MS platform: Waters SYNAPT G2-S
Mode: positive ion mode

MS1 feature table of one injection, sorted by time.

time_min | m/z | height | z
14.37 | 692.487 | 3.2e3 | 1
14.37 | 219.175 | 3.1e3 | -
14.37 | 673.281 | 2.9e3 | -
14.37 | 395.193 | 2.7e3 | -
14.37 | 826.473 | 2.7e3 | -
14.37 | 615.056 | 2.5e3 | -
14.37 | 721.491 | 2.1e3 | -
14.37 | 717.522 | 2.0e3 | -
14.37 | 537.292 | 2.0e3 | -
14.37 | 161.083 | 1.8e3 | -
14.37 | 481.327 | 1.8e3 | -
14.37 | 757.522 | 1.6e3 | -
14.37 | 529.346 | 1.2e3 | -
14.37 | 679.442 | 1.1e3 | -
14.39 | 597.228 | 5.8e3 | 1
14.39 | 791.552 | 5.4e3 | -
14.39 | 804.491 | 5.0e3 | -
14.39 | 794.601 | 4.9e3 | -
14.39 | 661.475 | 4.4e3 | -
14.39 | 645.485 | 4.2e3 | 1
14.39 | 327.228 | 3.9e3 | -
14.39 | 719.520 | 3.8e3 | -
14.39 | 955.571 | 3.7e3 | 1
14.39 | 467.249 | 2.8e3 | -
14.39 | 707.483 | 2.7e3 | -
14.39 | 793.487 | 2.4e3 | -
14.39 | 786.476 | 2.4e3 | -
14.39 | 583.506 | 2.3e3 | -
14.39 | 283.263 | 2.3e3 | -
14.39 | 693.475 | 2.2e3 | -
14.39 | 677.438 | 2.1e3 | -
14.39 | 711.432 | 1.9e3 | -
14.39 | 808.455 | 1.7e3 | -
14.39 | 826.455 | 1.4e3 | -
14.39 | 699.498 | 1.3e3 | -
14.41 | 794.509 | 5.8e3 | -
14.41 | 784.465 | 5.6e3 | 1
14.41 | 327.223 | 5.0e3 | -
14.41 | 151.098 | 4.1e3 | -
14.41 | 706.528 | 2.2e3 | -
14.41 | 643.467 | 2.1e3 | -
14.41 | 483.341 | 2.0e3 | -
14.41 | 607.401 | 2.0e3 | -
14.41 | 127.073 | 1.9e3 | -
14.41 | 513.280 | 1.6e3 | -
14.41 | 167.129 | 1.5e3 | -
14.41 | 707.505 | 1.5e3 | -
14.41 | 833.523 | 1.4e3 | -
14.41 | 357.146 | 1.4e3 | -
14.41 | 122.925 | 1.4e3 | -
14.42 | 457.269 | 6.8e3 | 1
14.42 | 415.341 | 6.5e3 | 1
14.42 | 763.478 | 5.6e3 | -
14.42 | 730.512 | 4.0e3 | -
14.42 | 767.537 | 3.7e3 | -
14.42 | 487.194 | 3.6e3 | -
14.42 | 747.495 | 3.1e3 | -
14.42 | 163.098 | 3.0e3 | -
14.42 | 124.087 | 3.0e3 | -
14.42 | 717.499 | 2.7e3 | -
14.42 | 833.582 | 2.6e3 | -
14.42 | 571.426 | 2.4e3 | -
14.42 | 122.072 | 2.4e3 | -
14.42 | 779.481 | 2.0e3 | -
14.42 | 259.168 | 1.9e3 | -
14.42 | 874.546 | 1.9e3 | 1
14.42 | 103.956 | 1.8e3 | -
14.42 | 627.494 | 1.6e3 | -
14.42 | 629.508 | 1.6e3 | -
14.42 | 782.509 | 1.4e3 | -
14.42 | 689.407 | 1.4e3 | -
14.42 | 716.504 | 1.3e3 | -
14.44 | 723.417 | 3.6e3 | -
14.44 | 705.496 | 3.4e3 | -
14.44 | 789.519 | 3.3e3 | -
14.44 | 722.550 | 2.9e3 | -
14.44 | 182.191 | 2.8e3 | -
14.44 | 136.087 | 2.8e3 | -
14.44 | 752.511 | 2.4e3 | -
14.44 | 112.087 | 2.2e3 | -
14.44 | 838.501 | 2.1e3 | -
14.44 | 341.303 | 2.0e3 | -
14.44 | 742.474 | 1.9e3 | -
14.44 | 451.269 | 1.9e3 | -
14.44 | 150.103 | 1.9e3 | -
14.44 | 481.291 | 1.9e3 | -
14.44 | 137.082 | 1.6e3 | -
14.44 | 179.129 | 1.5e3 | -
14.44 | 152.119 | 1.3e3 | -
14.46 | 153.114 | 5.5e3 | -
14.46 | 820.525 | 3.7e3 | -
14.46 | 111.092 | 3.6e3 | -
14.46 | 872.551 | 3.2e3 | -
14.46 | 110.072 | 3.0e3 | -
14.46 | 149.082 | 2.8e3 | -
14.46 | 788.528 | 2.7e3 | -
14.46 | 739.535 | 2.6e3 | -
14.46 | 800.432 | 2.3e3 | 1
14.46 | 138.103 | 2.2e3 | -
14.46 | 703.480 | 1.9e3 | -
14.46 | 217.105 | 1.8e3 | -
14.46 | 695.462 | 1.7e3 | -
14.46 | 520.507 | 1.5e3 | -
14.46 | 777.437 | 1.3e3 | -
14.47 | 810.586 | 6.8e3 | -
14.47 | 811.602 | 3.7e3 | -
14.47 | 707.443 | 3.7e3 | 1
14.47 | 832.586 | 3.5e3 | -
14.47 | 132.077 | 2.1e3 | -
14.47 | 114.066 | 2.1e3 | -
14.47 | 810.505 | 2.0e3 | -
14.47 | 134.072 | 1.8e3 | -
14.47 | 764.476 | 1.6e3 | -
14.49 | 832.566 | 5.7e3 | -
14.49 | 155.129 | 3.6e3 | -
14.49 | 874.561 | 2.9e3 | -
14.49 | 589.481 | 2.5e3 | -
14.49 | 118.086 | 2.3e3 | -
14.49 | 194.140 | 1.9e3 | -
14.51 | 156.042 | 3.0e3 | -
14.51 | 140.068 | 2.1e3 | -
14.76 | 755.363 | 3.6e3 | 2
14.81 | 755.369 | 2.6e3 | 2
14.83 | 755.113 | 2.6e3 | -
14.89 | 101.950 | 2.4e3 | -
